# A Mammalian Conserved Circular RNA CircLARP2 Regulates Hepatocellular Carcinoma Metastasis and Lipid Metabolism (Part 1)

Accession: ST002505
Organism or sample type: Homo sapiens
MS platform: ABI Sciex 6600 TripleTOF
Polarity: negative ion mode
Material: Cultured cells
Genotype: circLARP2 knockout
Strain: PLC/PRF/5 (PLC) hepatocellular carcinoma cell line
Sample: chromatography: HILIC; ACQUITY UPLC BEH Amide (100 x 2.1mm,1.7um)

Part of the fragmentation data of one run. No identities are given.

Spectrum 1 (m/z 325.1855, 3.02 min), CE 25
mz,intensity
108.9228,2
126.9040,2
144.9034,3
144.9434,3
144.9584,2
146.9603,4
150.9521,2
174.9553,8
179.0405,2
189.0079,18
301.9403,3
325.1848,100

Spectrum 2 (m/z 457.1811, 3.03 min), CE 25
mz,intensity
77.0759,6
79.0853,6
112.9849,63
118.0977,6
146.9605,9
174.9556,100
214.2621,17
252.9144,10
253.2177,39
277.2401,6
304.9156,19
316.9896,6
320.8867,14
321.2061,80
389.1359,7

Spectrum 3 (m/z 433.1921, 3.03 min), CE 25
mz,intensity
90.9557,1
160.9761,5
174.9566,2
213.8082,4
229.0399,3
296.8866,2
348.1221,1
387.1877,5
405.1967,3
433.1929,100

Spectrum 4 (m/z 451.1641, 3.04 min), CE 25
mz,intensity
146.9609,5
174.9559,38
178.9489,6
314.9095,5
383.1763,100

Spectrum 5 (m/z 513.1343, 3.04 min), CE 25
mz,intensity
95.9888,5
146.9607,9
174.9559,100
213.7820,18
308.9054,10
376.8795,8
383.1760,92
394.8907,6
445.2425,20
513.1341,59

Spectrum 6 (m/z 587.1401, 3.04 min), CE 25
mz,intensity
78.0916,7
135.9702,7
174.9558,85
175.8559,6
194.1669,7
214.8007,13
214.8213,11
242.9445,14
304.9168,16
383.1769,100
451.1649,11
494.7719,7
519.2445,21
521.1392,8

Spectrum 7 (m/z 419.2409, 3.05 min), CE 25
mz,intensity
89.0234,22
145.9737,7
146.9598,6
162.9984,50
174.9558,40
214.9512,8
215.0579,8
215.0779,9
260.3145,6
304.9139,15
331.1106,12
333.0036,17
351.0116,19
419.2418,100

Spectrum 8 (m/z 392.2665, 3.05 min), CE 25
mz,intensity
138.0246,67
174.9571,100
297.7500,88

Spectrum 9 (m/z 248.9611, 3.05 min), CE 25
mz,intensity
112.9849,100
180.9119,14
180.9234,9

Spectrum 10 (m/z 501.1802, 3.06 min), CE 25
mz,intensity
146.9613,6
174.9559,33
215.9132,5
215.9345,5
296.8860,5
415.3218,5
419.4972,4
423.4462,4
433.1922,100

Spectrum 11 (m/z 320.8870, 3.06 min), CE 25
mz,intensity
146.9392,4
146.9608,15
174.9559,75
253.2181,100

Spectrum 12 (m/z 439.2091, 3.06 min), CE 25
mz,intensity
87.0575,17
112.9849,84
166.9243,37
174.9563,35
234.2941,16
268.9967,15
303.2335,100
324.8635,23
371.2229,88
439.2123,48

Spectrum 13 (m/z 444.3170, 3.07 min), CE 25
mz,intensity
84.7579,5
95.7720,5
128.3191,5
166.6423,4
444.3167,100

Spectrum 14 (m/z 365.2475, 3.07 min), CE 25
mz,intensity
89.0237,33
149.1889,31
160.9759,76
166.9246,47
174.9558,64
215.1906,26
215.2129,49
297.1537,40
297.2440,36
321.2923,100

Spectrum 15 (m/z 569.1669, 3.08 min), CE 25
mz,intensity
90.1243,6
174.9560,44
280.9245,9
301.9450,11
433.1923,100
440.3632,7
491.0257,7

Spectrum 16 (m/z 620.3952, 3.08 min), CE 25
mz,intensity
112.9849,75
135.9781,11
136.9418,11
140.0683,10
280.9211,26
335.2974,100
348.9078,21
445.0098,13
560.3789,56

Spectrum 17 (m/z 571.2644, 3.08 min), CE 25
mz,intensity
167.0110,12
174.9557,46
217.9053,13
304.9144,100
358.0474,10
434.8741,27
435.2880,83

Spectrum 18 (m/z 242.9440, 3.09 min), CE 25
mz,intensity
146.9607,26
174.9558,100

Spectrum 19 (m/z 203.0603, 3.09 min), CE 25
mz,intensity
114.9377,8
118.9655,11
156.9993,6
158.9970,4
161.0128,100
203.0601,22

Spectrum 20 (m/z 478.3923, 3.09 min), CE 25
mz,intensity
76.0847,22
174.9565,23
199.7929,24
216.1451,32
267.8489,22
274.9045,100

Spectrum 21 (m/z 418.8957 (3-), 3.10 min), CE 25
mz,intensity
100.0795,21
105.3630,25
114.0465,24
126.1280,21
162.9989,40
168.5793,23
174.9557,82
190.1136,19
214.9489,43
216.2400,44
282.9089,46
288.9370,63
304.9128,100
308.0536,21
333.0040,44
351.0131,69
935.3852,28

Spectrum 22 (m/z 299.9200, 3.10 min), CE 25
mz,intensity
183.9125,41
187.9412,100
207.8554,33
213.8925,72
231.9322,53
291.8246,39

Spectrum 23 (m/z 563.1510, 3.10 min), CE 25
mz,intensity
100.8544,13
112.9857,16
124.0912,13
174.9564,97
309.6899,16
400.8699,17
433.1926,100
563.1505,58

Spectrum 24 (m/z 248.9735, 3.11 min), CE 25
mz,intensity
112.9849,100
180.9118,14
180.9228,9
248.9739,82

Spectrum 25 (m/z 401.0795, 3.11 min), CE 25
mz,intensity
112.9850,100
174.9567,21
180.9735,19
216.7614,19
248.9057,17
248.9623,14
264.8762,14
264.9383,22
311.7919,12
313.1008,44
313.1867,16
329.2498,12
331.1104,88
333.0033,17
357.0908,66

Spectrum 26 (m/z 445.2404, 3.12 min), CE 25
mz,intensity
90.9874,8
98.8930,9
104.9523,11
174.9562,16
188.9978,47
214.0354,30
301.9488,12
308.9029,9
311.2169,10
445.2410,100

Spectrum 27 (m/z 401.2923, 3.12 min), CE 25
mz,intensity
99.9829,12
112.9849,100
129.9749,25
174.9551,19
248.9070,21
264.9360,23
307.0237,15
313.0991,40
314.0099,16
321.2940,19
331.1097,92
357.0896,74

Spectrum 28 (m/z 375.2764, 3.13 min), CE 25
mz,intensity
102.9560,100
112.9851,28
170.9428,16
174.9551,17
197.8277,12
215.1364,17
238.8760,14
252.1430,14
318.8459,13

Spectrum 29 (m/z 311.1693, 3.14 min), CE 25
mz,intensity
146.9607,9
174.9558,100
311.1698,7

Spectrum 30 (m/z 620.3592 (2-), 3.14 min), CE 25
mz,intensity
90.1686,16
112.9852,100
117.5908,15
210.6327,15
335.2979,68
348.9090,23
416.8959,37
420.5215,20
551.3577,16
560.3759,69

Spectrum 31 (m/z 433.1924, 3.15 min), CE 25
mz,intensity
116.0676,6
160.9762,11
174.9559,20
296.8858,14
433.1933,100

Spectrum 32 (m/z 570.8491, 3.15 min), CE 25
mz,intensity
98.0786,8
174.9565,31
230.2025,8
304.9149,100
434.8762,31
435.1928,9
435.2909,32

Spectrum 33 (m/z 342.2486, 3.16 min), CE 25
mz,intensity
134.0790,33
138.9279,49
206.9159,100
217.9108,35
274.9058,35

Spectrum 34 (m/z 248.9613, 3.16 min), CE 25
mz,intensity
112.9849,100
180.9122,17
180.9240,8

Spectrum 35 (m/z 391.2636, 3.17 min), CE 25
mz,intensity
138.0519,24
174.0755,20
174.9563,61
254.9238,100

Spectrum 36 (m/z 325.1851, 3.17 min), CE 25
mz,intensity
80.0988,4
126.9052,6
144.9036,6
144.9430,6
146.9612,9
174.9564,12
188.9499,7
189.0078,29
214.0610,11
264.0498,5
325.1841,100

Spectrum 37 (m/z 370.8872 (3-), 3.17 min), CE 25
mz,intensity
83.0031,18
87.8913,16
89.0208,16
99.1737,19
108.7119,16
108.9384,20
155.6811,18
166.9237,100
174.9556,79
234.9132,53
234.9416,22
303.2338,36
339.4874,18
440.6433,20
510.9050,18
539.7610,20
750.4786,19

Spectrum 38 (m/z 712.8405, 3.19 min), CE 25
mz,intensity
112.9851,16
174.9565,16
304.9152,100
328.6678,8
372.9066,18
440.8324,10
440.8953,15
490.3588,9
686.9259,10

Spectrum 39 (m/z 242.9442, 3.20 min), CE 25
mz,intensity
146.9607,26
174.9559,100

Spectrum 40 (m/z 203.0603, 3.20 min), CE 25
mz,intensity
114.9382,8
118.9653,8
156.9993,6
161.0129,100
203.0602,19

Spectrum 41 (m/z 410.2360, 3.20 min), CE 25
mz,intensity
100.9671,61
110.1291,46
215.8105,100
217.0054,43
274.9062,90
342.2460,85
366.4386,45

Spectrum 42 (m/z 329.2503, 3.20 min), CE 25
mz,intensity
82.9555,6
90.9329,15
120.9962,6
146.9230,22
158.9449,7
174.9558,52
192.9294,15
197.0610,63
216.1965,15
241.0512,51
285.0421,28
301.9109,8
329.2498,100

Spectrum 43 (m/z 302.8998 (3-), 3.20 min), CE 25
mz,intensity
86.7221,7
94.3690,8
98.2593,7
141.3582,8
142.7653,8
143.8971,8
152.5004,7
166.9238,100
174.9556,16
195.3426,7
214.4437,14
255.2153,8
295.1171,7
459.2017,9

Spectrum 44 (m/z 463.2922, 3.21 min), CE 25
mz,intensity
96.9593,50
146.9378,12
149.0443,11
174.9551,74
190.9291,28
191.9461,20
212.2401,9
242.9443,30
258.9271,22
259.9332,10
326.9155,10
395.1089,9
411.1987,9
412.0031,9
463.2903,100

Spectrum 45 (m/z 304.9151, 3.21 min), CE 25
mz,intensity
146.9607,16
174.9558,100

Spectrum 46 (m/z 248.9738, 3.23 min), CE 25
mz,intensity
112.9849,100
180.9120,16
180.9234,9
248.9738,87

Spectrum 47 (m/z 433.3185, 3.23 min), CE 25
mz,intensity
166.9247,29
174.9553,72
213.8008,100
226.2265,29
294.3027,26
296.8833,32
333.0744,30

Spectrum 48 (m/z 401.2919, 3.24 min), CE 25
mz,intensity
112.9850,92
113.8867,12
129.9754,22
174.9555,17
180.9736,14
214.9831,31
248.9092,15
264.9364,18
301.9087,12
313.0995,49
331.1114,100
357.0891,70

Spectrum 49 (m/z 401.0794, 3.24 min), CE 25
mz,intensity
112.9849,100
174.9563,15
180.9723,17
182.0415,14
214.1991,44
248.9034,16
264.8751,18
264.9388,21
313.0988,37
331.1096,97
333.0078,13
357.0890,79

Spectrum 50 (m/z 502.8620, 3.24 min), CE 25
mz,intensity
167.0110,11
174.9556,44
297.0521,7
304.9147,100
434.8754,14
435.2884,74

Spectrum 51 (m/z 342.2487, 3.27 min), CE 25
mz,intensity
138.9280,91
206.9165,80
215.0403,100
243.1264,52

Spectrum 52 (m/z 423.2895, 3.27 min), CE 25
mz,intensity
91.9329,17
91.9757,19
103.0430,18
214.9422,50
218.9830,100
219.8987,19
220.1999,21
349.9401,19

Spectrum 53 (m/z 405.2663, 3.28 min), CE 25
mz,intensity
112.9851,7
125.8640,7
156.9296,9
174.9558,9
194.8426,6
200.9678,12
268.8876,16
278.9175,10
405.2659,100

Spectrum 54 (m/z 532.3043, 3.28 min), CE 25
mz,intensity
196.0379,12
335.2971,20
464.3165,100

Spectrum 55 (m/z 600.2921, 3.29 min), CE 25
mz,intensity
112.9853,4
174.9558,7
196.0387,9
213.7588,13
301.9060,7
335.2969,9
464.3166,100
467.1048,4
532.3035,18
572.8550,4

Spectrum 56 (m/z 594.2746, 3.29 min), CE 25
mz,intensity
164.9270,28
174.9556,16
223.9649,31
279.9926,13
410.2863,10
464.3183,19
548.2695,100
594.2755,61

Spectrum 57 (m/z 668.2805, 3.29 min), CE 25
mz,intensity
112.9850,15
174.9564,6
211.0589,7
339.7680,6
419.4562,7
464.3164,100
464.3847,11
532.3005,18
546.6232,7

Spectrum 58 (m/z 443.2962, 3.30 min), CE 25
mz,intensity
102.9560,49
112.9848,23
149.8104,14
170.9437,17
174.9561,28
214.7685,33
238.9338,23
248.7755,16
343.9955,14
365.3190,100
409.3108,50

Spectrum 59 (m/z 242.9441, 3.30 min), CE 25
mz,intensity
146.9607,26
174.9559,100

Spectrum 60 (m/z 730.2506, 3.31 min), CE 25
mz,intensity
103.0566,21
112.9851,26
123.8839,19
141.0769,21
166.0110,20
174.9566,51
215.0000,45
268.0570,21
307.1746,19
310.0338,22
312.9024,21
410.4252,23
548.2673,100
594.2782,72
616.2596,55

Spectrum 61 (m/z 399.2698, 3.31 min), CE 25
mz,intensity
170.1011,12
170.9790,11
174.9565,12
262.9382,100
321.2971,23
365.2837,36

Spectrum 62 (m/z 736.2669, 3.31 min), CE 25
mz,intensity
86.5119,11
112.9852,38
115.6312,12
141.3362,12
181.4697,14
239.3432,14
464.3159,100
532.3067,39

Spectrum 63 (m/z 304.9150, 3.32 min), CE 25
mz,intensity
146.9607,15
174.9558,100
